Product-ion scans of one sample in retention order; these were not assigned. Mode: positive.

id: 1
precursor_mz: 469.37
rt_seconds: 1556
data:
  170.94: 6
  225.09: 10
  281.25: 8
  285.36: 4
  294.66: 7
  325.15: 7
  329.19: 100
  343.09: 11
  365.23: 6
  381.46: 13
  382.30: 5
  384.44: 5
  394.35: 16
  400.89: 14
  401.51: 10
  410.56: 13
  418.44: 9
  423.06: 7
  429.31: 5
  432.71: 7
  436.45: 25
  437.39: 29
  450.47: 41
  451.37: 46
  459.59: 18
  460.67: 7

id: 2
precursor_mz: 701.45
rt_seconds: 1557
data:
  347.17: 7
  539.33: 100
  540.47: 23
  640.46: 5
  641.61: 9
  668.51: 22
  669.58: 21
  682.24: 6
  683.53: 41
  701.58: 41

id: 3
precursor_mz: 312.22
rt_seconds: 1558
data:
  94.98: 7
  134.16: 6
  141.98: 10
  143.16: 8
  162.71: 10
  177.07: 24
  182.96: 11
  184.84: 19
  185.87: 12
  197.01: 14
  209.09: 13
  210.25: 8
  212.91: 16
  218.78: 17
  220.31: 6
  222.96: 11
  225.03: 12
  226.95: 8
  237.09: 12
  237.96: 6
  243.93: 18
  251.03: 10
  253.12: 9
  254.27: 7
  262.15: 10
  264.28: 10
  265.34: 6
  267.58: 8
  275.32: 17
  279.23: 100
  280.34: 62
  283.07: 7
  293.33: 63
  294.25: 47
  304.70: 7
  312.37: 83

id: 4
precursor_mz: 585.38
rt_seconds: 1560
data:
  247.20: 10
  311.37: 5
  389.43: 4
  407.39: 6
  417.51: 9
  435.44: 51
  453.37: 100
  513.43: 6
  549.41: 8
  553.53: 8
  557.52: 7
  567.52: 21

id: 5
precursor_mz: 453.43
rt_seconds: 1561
data:
  257.26: 6
  339.42: 6
  351.30: 5
  363.29: 5
  365.28: 7
  379.39: 6
  381.31: 15
  383.34: 9
  389.48: 5
  399.49: 4
  407.50: 10
  417.44: 20
  425.32: 6
  435.34: 100

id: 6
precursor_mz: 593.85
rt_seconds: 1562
data:
  309.31: 100
  310.32: 42
  327.34: 21
  575.64: 9

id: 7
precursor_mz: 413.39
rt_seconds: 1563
data:
  170.93: 7
  189.01: 6
  209.18: 6
  273.02: 8
  301.13: 84
  302.16: 4
  315.31: 8
  329.28: 24
  345.25: 24
  351.25: 6
  353.15: 6
  355.33: 5
  377.46: 6
  380.68: 42
  381.43: 100
  382.46: 6
  383.36: 5
  394.76: 6
  395.42: 22
  413.23: 11

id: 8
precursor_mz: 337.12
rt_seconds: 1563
data:
  165.16: 7
  173.23: 7
  178.92: 4
  193.01: 9
  201.02: 100
  208.90: 5
  217.16: 4
  235.22: 4
  249.25: 12
  253.22: 5
  262.24: 4
  263.22: 5
  268.97: 10
  274.90: 6
  277.18: 15
  279.14: 16
  281.37: 13
  287.23: 6
  291.00: 6
  294.53: 7
  295.29: 13
  301.15: 8
  304.27: 44
  305.18: 88
  305.84: 7
  308.98: 6
  318.33: 14
  319.26: 45
  320.96: 36
  322.12: 14

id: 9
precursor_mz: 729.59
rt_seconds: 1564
data:
  667.62: 9
  668.56: 100
  669.54: 54
  710.50: 31
  711.58: 18
  720.05: 4

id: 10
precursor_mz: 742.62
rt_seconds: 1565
data:
  227.41: 17
  343.93: 11
  468.31: 9
  469.42: 10
  517.56: 7
  531.50: 17
  539.51: 37
  581.59: 8
  595.36: 10
  611.98: 14
  650.80: 13
  654.76: 8
  657.68: 8
  668.62: 7
  669.63: 11
  673.49: 7
  674.43: 20
  679.89: 8
  681.64: 9
  682.67: 32
  683.63: 100
  684.99: 39
  685.93: 46
  687.65: 8
  695.87: 18
  697.97: 7
  702.74: 13
  710.60: 79
  711.78: 14
  712.59: 7
  719.47: 21
  723.78: 7
  724.42: 13
  725.64: 92
  731.21: 10
  742.77: 36

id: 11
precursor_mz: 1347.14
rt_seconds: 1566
data:
  375.09: 8
  615.62: 17
  625.44: 9
  686.14: 23
  728.34: 6
  837.64: 9
  995.65: 10
  1015.60: 7
  1052.01: 5
  1057.78: 9
  1140.90: 4
  1216.03: 28
  1269.20: 29
  1285.95: 6
  1287.07: 42
  1288.06: 20
  1289.03: 6
  1289.84: 15
  1327.01: 11
  1328.91: 10
  1330.09: 100

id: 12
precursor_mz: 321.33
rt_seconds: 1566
data:
  107.01: 7
  121.20: 7
  149.02: 18
  150.05: 5
  153.01: 7
  167.06: 12
  169.03: 8
  189.23: 21
  193.17: 9
  195.05: 10
  197.23: 6
  200.91: 16
  207.21: 5
  223.22: 21
  225.18: 15
  231.50: 23
  233.18: 38
  237.19: 6
  249.23: 24
  253.10: 9
  255.17: 10
  257.45: 5
  261.12: 29
  263.22: 49
  265.32: 8
  267.25: 7
  275.27: 14
  278.47: 7
  279.29: 16
  285.07: 16
  289.12: 88
  290.28: 9
  291.31: 15
  302.67: 19
  303.38: 100
  321.25: 15

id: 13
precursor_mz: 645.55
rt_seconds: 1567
data:
  241.27: 6
  337.63: 4
  366.28: 4
  399.27: 8
  417.31: 22
  435.44: 97
  453.32: 26
  477.41: 9
  495.41: 20
  513.46: 8
  531.37: 5
  567.42: 33
  573.82: 6
  583.48: 5
  585.48: 100
  587.52: 4
  613.54: 10
  626.81: 9
  627.51: 22
  628.52: 4
  645.57: 14

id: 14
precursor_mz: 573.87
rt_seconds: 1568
data:
  242.96: 15
  265.56: 28
  312.09: 19
  339.20: 14
  353.25: 39
  359.37: 22
  362.16: 19
  375.24: 14
  376.75: 21
  383.13: 23
  397.70: 16
  437.32: 88
  443.26: 16
  446.59: 14
  451.35: 14
  485.63: 29
  488.90: 15
  505.10: 31
  510.47: 84
  511.46: 36
  513.52: 37
  515.59: 16
  516.74: 25
  527.18: 14
  530.48: 50
  531.09: 50
  531.83: 14
  538.01: 19
  541.36: 19
  543.00: 16
  551.79: 45
  555.52: 100
  556.61: 48
  558.35: 57
  564.30: 21
  573.53: 42

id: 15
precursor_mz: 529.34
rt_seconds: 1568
data:
  193.21: 24
  264.95: 13
  271.06: 23
  283.32: 67
  311.55: 17
  318.62: 12
  325.36: 13
  353.08: 30
  361.28: 22
  370.55: 11
  397.28: 10
  405.53: 10
  419.20: 21
  423.54: 13
  426.71: 22
  441.38: 15
  445.37: 11
  455.14: 10
  456.67: 15
  461.33: 27
  466.39: 71
  467.25: 22
  468.78: 9
  471.41: 19
  483.50: 26
  485.36: 10
  486.46: 26
  493.05: 10
  494.33: 10
  496.46: 27
  497.42: 60
  510.49: 41
  511.52: 100
  512.22: 11
  519.42: 11
  520.48: 21

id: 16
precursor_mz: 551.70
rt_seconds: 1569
data:
  225.26: 5
  243.24: 5
  255.36: 6
  291.33: 7
  296.36: 6
  298.42: 100
  299.44: 35
  331.30: 11
  368.35: 8
  375.31: 8
  414.78: 7
  420.87: 8
  425.29: 16
  431.49: 6
  441.92: 7
  449.57: 7
  451.35: 10
  463.52: 21
  465.27: 9
  477.19: 8
  482.95: 10
  488.30: 28
  489.16: 15
  491.30: 41
  492.54: 7
  493.47: 20
  494.66: 11
  508.54: 14
  509.41: 21
  515.37: 7
  519.39: 33
  520.47: 10
  533.57: 32
  534.27: 5
  542.62: 6
  551.81: 36

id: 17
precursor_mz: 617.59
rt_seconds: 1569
data:
  179.89: 10
  259.42: 11
  280.29: 10
  288.11: 8
  307.45: 13
  309.46: 25
  335.26: 9
  337.54: 10
  347.29: 14
  364.45: 14
  377.52: 9
  413.32: 17
  453.47: 11
  467.38: 9
  481.12: 21
  506.04: 20
  507.48: 9
  528.63: 13
  529.52: 14
  532.47: 27
  533.65: 16
  534.51: 9
  545.27: 9
  554.54: 25
  555.71: 8
  559.47: 29
  573.61: 19
  574.55: 8
  575.70: 9
  584.59: 17
  585.33: 16
  596.39: 33
  598.83: 19
  599.63: 54
  600.60: 8
  617.54: 100

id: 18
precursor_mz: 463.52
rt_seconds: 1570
data:
  199.14: 23
  213.12: 12
  224.90: 11
  240.22: 12
  246.14: 10
  291.34: 9
  317.14: 12
  327.29: 54
  337.07: 73
  338.36: 22
  351.43: 24
  363.53: 14
  371.47: 10
  375.46: 20
  383.05: 10
  389.36: 25
  391.08: 10
  393.14: 10
  394.77: 42
  395.38: 40
  400.37: 43
  401.72: 10
  403.36: 88
  405.19: 100
  417.57: 16
  420.52: 43
  422.35: 9
  424.86: 10
  427.58: 15
  428.70: 14
  430.54: 22
  431.44: 56
  445.45: 84
  449.93: 27
  454.15: 34
  463.52: 70

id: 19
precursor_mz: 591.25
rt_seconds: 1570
data:
  269.23: 5
  281.35: 59
  282.48: 27
  283.17: 8
  309.37: 60
  310.44: 21
  341.21: 7
  348.77: 6
  371.63: 7
  405.16: 6
  447.22: 14
  455.31: 19
  463.71: 21
  469.74: 5
  470.45: 10
  486.45: 6
  487.38: 5
  501.33: 7
  503.69: 6
  511.46: 5
  516.60: 8
  530.76: 10
  531.44: 16
  533.33: 43
  534.13: 9
  544.58: 17
  545.62: 7
  547.17: 14
  554.22: 9
  559.38: 26
  563.36: 7
  572.60: 26
  573.45: 100
  574.25: 16
  575.97: 9
  591.53: 89

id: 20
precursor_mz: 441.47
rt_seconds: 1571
data:
  156.64: 6
  163.16: 8
  177.08: 7
  223.12: 7
  227.11: 6
  229.07: 6
  267.27: 7
  269.15: 6
  281.40: 10
  283.26: 10
  285.07: 8
  287.44: 8
  293.28: 8
  295.15: 11
  297.39: 6
  301.27: 21
  308.47: 12
  310.96: 7
  315.29: 25
  323.29: 13
  324.73: 7
  338.28: 7
  367.36: 19
  371.33: 6
  373.20: 100
  381.39: 12
  383.22: 16
  391.23: 7
  397.06: 7
  405.54: 20
  408.89: 37
  409.51: 96
  413.44: 7
  423.31: 32
  427.11: 6
  441.60: 10

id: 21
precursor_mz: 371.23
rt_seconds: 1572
data:
  259.21: 4
  268.27: 100
  302.55: 4
  313.37: 7
  338.37: 11
  339.30: 22
  352.54: 5
  353.34: 5
  355.11: 13

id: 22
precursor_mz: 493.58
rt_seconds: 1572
data:
  268.45: 5
  270.33: 100
  293.13: 5
  320.94: 5
  327.33: 25
  349.32: 22
  357.12: 6
  395.39: 30
  396.30: 9
  405.40: 6
  418.42: 5
  419.33: 4
  425.08: 67
  433.35: 18
  434.83: 4
  435.51: 14
  447.48: 7
  460.91: 11
  461.53: 24
  462.61: 8
  463.73: 6
  464.51: 4
  475.48: 14
  484.12: 8
  493.47: 9

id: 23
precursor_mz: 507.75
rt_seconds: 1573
data:
  381.32: 8
  439.11: 100
  440.18: 17
  444.49: 11
  445.43: 6
  447.32: 5
  449.45: 7
  463.28: 4
  464.35: 9
  475.54: 9
  489.37: 14
  507.40: 27

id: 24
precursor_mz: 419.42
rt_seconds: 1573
data:
  218.06: 4
  221.22: 5
  261.47: 5
  283.33: 8
  291.14: 4
  292.63: 4
  293.25: 30
  294.20: 8
  299.40: 8
  308.24: 7
  309.15: 10
  319.22: 7
  321.10: 8
  331.28: 9
  343.85: 6
  345.37: 6
  347.00: 4
  351.16: 40
  356.29: 11
  359.23: 13
  360.91: 4
  361.53: 10
  362.42: 4
  373.12: 9
  375.44: 26
  387.38: 100
  396.50: 5
  399.35: 6
  401.38: 37
  402.45: 4
  410.03: 5
  419.45: 23

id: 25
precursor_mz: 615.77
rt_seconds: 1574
data:
  178.90: 41
  193.01: 6
  195.02: 8
  263.22: 7
  263.84: 4
  279.08: 12
  280.29: 12
  281.30: 4
  311.29: 5
  363.34: 18
  364.29: 5
  380.77: 4
  423.12: 4
  435.45: 3
  440.08: 3
  461.25: 3
  469.40: 5
  478.75: 6
  495.82: 4
  501.47: 13
  508.20: 6
  528.41: 5
  531.51: 68
  532.49: 18
  543.42: 5
  546.68: 8
  555.72: 4
  557.69: 6
  569.18: 5
  579.66: 6
  583.57: 15
  584.40: 3
  597.54: 15
  598.40: 4
  606.50: 4
  615.53: 100

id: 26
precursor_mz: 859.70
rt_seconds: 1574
data:
  773.53: 8
  774.68: 4
  799.55: 100
  800.52: 29
  841.57: 12
  859.66: 19

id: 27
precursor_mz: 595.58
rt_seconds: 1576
data:
  243.15: 8
  309.34: 56
  310.39: 97
  311.45: 33
  327.31: 10
  328.37: 19
  331.19: 15
  347.30: 5
  469.37: 23
  470.39: 5
  509.38: 21
  510.44: 7
  576.65: 5
  595.51: 100

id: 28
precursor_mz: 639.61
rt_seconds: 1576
data:
  198.96: 2
  215.26: 2
  243.17: 3
  271.20: 4
  283.24: 6
  284.35: 3
  287.23: 7
  303.34: 2
  311.39: 12
  315.28: 2
  331.28: 2
  347.30: 2
  359.33: 2
  375.29: 10
  387.32: 2
  391.31: 5
  404.63: 1
  419.33: 4
  420.31: 1
  513.36: 12
  514.43: 5
  553.41: 31
  554.45: 12
  567.53: 2
  593.69: 2
  595.55: 1
  607.67: 2
  621.75: 1
  639.55: 100

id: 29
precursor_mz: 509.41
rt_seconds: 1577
data:
  279.07: 5
  341.28: 35
  381.21: 14
  382.29: 30
  383.22: 7
  393.32: 100
  394.31: 11
  420.29: 7
  421.36: 7
  422.43: 5
  434.41: 12
  440.14: 14
  441.20: 16
  449.15: 9
  451.46: 13
  463.38: 8
  465.22: 6
  466.23: 5
  476.51: 15
  477.31: 36
  479.36: 9
  480.20: 6
  490.45: 12
  491.43: 24
  492.61: 5
  493.39: 6
  500.90: 5
  509.43: 83

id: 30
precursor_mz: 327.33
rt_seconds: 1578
data:
  98.73: 6
  133.04: 29
  176.83: 6
  183.17: 14
  186.28: 82
  187.17: 10
  196.97: 8
  200.92: 13
  214.99: 13
  221.22: 11
  226.13: 20
  227.26: 6
  232.99: 13
  239.17: 7
  243.05: 6
  245.30: 13
  251.14: 12
  253.25: 8
  253.96: 6
  257.38: 17
  259.16: 19
  267.33: 9
  269.31: 6
  282.88: 34
  285.22: 11
  291.17: 10
  294.40: 22
  295.32: 68
  296.37: 9
  299.28: 34
  304.18: 14
  309.30: 100
  310.41: 44
  311.84: 8
  319.31: 7
  327.26: 56

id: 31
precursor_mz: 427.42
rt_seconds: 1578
data:
  167.04: 29
  170.93: 6
  189.04: 16
  301.10: 68
  302.09: 5
  315.17: 100
  316.21: 6
  324.48: 5
  329.26: 8
  394.27: 26
  395.28: 18
  427.41: 6

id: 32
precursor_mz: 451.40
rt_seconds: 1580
data:
  195.10: 4
  247.22: 8
  255.25: 7
  257.15: 5
  269.11: 5
  283.29: 6
  293.21: 5
  307.31: 5
  309.34: 11
  321.35: 5
  325.26: 5
  335.26: 14
  337.42: 13
  349.37: 11
  361.39: 8
  363.32: 16
  375.36: 5
  377.36: 9
  379.27: 28
  381.31: 20
  389.41: 5
  391.24: 5
  393.41: 5
  405.39: 21
  407.41: 5
  415.38: 24
  419.24: 8
  423.49: 21
  433.43: 100
  451.14: 5

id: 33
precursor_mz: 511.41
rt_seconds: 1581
data:
  393.30: 18
  394.33: 52
  395.36: 6
  436.36: 9
  442.30: 4
  443.22: 5
  478.71: 6
  479.45: 11
  480.32: 5
  492.69: 11
  493.46: 100
  495.54: 7
  500.07: 4
  511.54: 6

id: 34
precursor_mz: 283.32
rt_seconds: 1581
data:
  88.95: 10
  96.92: 8
  123.03: 6
  132.97: 11
  134.98: 12
  151.13: 5
  153.21: 11
  155.16: 5
  161.14: 6
  168.82: 11
  176.97: 20
  181.20: 6
  195.14: 12
  208.96: 8
  215.13: 13
  221.10: 5
  223.15: 20
  225.25: 13
  227.01: 6
  241.30: 6
  247.22: 16
  251.12: 100
  254.06: 11
  264.21: 16
  265.25: 99
  266.13: 4
  267.01: 9
  268.69: 9

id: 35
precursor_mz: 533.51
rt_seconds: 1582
data:
  329.38: 9
  335.21: 14
  377.48: 12
  387.50: 11
  391.35: 9
  396.86: 39
  397.64: 11
  399.15: 41
  408.34: 10
  411.51: 17
  412.42: 10
  413.39: 42
  414.53: 8
  427.35: 33
  429.38: 18
  441.38: 20
  455.15: 14
  459.52: 9
  464.99: 100
  465.82: 10
  469.52: 11
  473.40: 73
  475.52: 27
  476.88: 12
  483.84: 13
  487.43: 56
  489.75: 12
  497.09: 30
  501.54: 38
  502.53: 14
  505.44: 13
  510.65: 8
  514.86: 18
  515.63: 52
  516.56: 12
  533.47: 50

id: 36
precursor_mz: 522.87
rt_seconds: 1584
data:
  268.39: 2
  270.29: 43
  271.32: 13
  298.33: 60
  299.43: 10
  335.03: 2
  387.27: 3
  454.66: 7
  455.34: 10
  461.33: 5
  462.43: 4
  490.56: 9
  491.52: 4
  504.56: 9
  505.29: 4
  513.24: 3
  522.71: 100

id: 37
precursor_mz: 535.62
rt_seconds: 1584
data:
  232.08: 23
  249.42: 11
  283.57: 16
  284.24: 15
  307.16: 8
  321.44: 8
  333.35: 8
  347.15: 8
  369.74: 10
  387.20: 15
  395.39: 22
  399.29: 16
  401.29: 8
  405.67: 13
  433.44: 42
  445.80: 13
  447.45: 22
  461.75: 9
  463.57: 13
  467.01: 100
  470.53: 10
  471.61: 8
  473.46: 10
  474.30: 14
  475.56: 40
  476.43: 20
  477.48: 57
  499.42: 13
  503.33: 82
  515.27: 11
  517.49: 85
  518.49: 12
  519.41: 11
  521.30: 11
  525.96: 18
  535.59: 18

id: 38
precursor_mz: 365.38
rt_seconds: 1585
data:
  126.01: 11
  185.09: 41
  203.09: 100
  204.15: 6
  243.12: 9
  262.27: 47
  277.15: 8
  290.31: 6
  293.33: 4
  305.18: 28
  307.34: 63
  333.33: 41
  334.28: 4
  347.15: 32
  350.29: 4
  365.42: 7

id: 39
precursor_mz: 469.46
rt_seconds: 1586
data:
  170.97: 6
  329.21: 100
  382.46: 4
  397.46: 7
  401.29: 5
  415.59: 4
  433.40: 15
  436.20: 5
  437.17: 21
  451.46: 72

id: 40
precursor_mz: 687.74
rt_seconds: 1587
data:
  399.54: 7
  417.49: 24
  430.29: 8
  432.25: 4
  435.46: 40
  453.43: 4
  477.44: 10
  495.47: 10
  599.59: 4
  609.64: 4
  619.53: 9
  626.71: 15
  627.50: 100
  628.47: 4
  631.07: 6
  655.57: 6
  669.52: 30
  670.49: 6
  678.15: 88
  679.12: 6
  687.35: 9

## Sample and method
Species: Actaea racemosa
MS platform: LTQ XL
Preparation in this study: Plant material and supplements extracted; some extracts fractionated by water-methanol steps; analysed by LC-MS/MS on an LTQ XL.
Material: commercial supplement
Study: Analysis of botanicals and botanical supplements by LC-MS/MS-based molecular networking: approaches for annotating plant metabolites and authentication
